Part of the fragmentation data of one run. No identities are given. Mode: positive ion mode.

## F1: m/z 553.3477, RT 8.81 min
87.0437 176
203.1268 58
223.0630 50
355.0749 49
478.3289 45
550.6258 50
551.6373 62
553.3484 999

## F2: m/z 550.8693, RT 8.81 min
87.0451 999
355.0689 710
530.3343 614

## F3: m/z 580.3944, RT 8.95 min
87.0449 999
238.9122 155
330.8915 214
400.8523 157
559.3642 375
559.8622 232

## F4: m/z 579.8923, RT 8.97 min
87.0446 999
158.9663 129
203.1258 197
341.1963 186
559.3724 323
559.8634 293

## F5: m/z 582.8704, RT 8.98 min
87.0449 397
475.2874 56
559.3655 157
559.8685 84
582.8741 999

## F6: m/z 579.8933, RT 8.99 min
87.0456 999
145.0904 163
203.1299 144
399.2363 149
559.3646 482

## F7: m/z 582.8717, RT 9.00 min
87.0453 240
88.0485 40
282.2829 43
342.1983 42
533.3385 45
559.3658 98
582.8712 999

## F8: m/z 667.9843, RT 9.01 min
175.1349 496
233.1740 674
622.0302 999

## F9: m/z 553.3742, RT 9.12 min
73.0291 59
158.9647 52
550.6265 100
553.3748 999

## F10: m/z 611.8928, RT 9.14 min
87.0460 300
88.0497 38
158.9673 31
203.1273 40
359.2102 29
417.2537 31
475.2962 27
588.3908 81
588.8911 55
589.3844 41
611.8932 999

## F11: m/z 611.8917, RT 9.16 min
87.0450 276
184.8925 49
203.1309 28
255.2356 27
311.2980 29
341.2007 26
417.2484 39
418.2534 30
475.2959 28
588.3904 97
588.8931 64
589.3851 26
611.8945 999

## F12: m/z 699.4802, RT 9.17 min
117.0921 103
175.1346 57
226.9542 61
699.4831 999

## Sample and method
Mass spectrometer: maXis
Method: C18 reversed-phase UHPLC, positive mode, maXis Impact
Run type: blank
Dataset: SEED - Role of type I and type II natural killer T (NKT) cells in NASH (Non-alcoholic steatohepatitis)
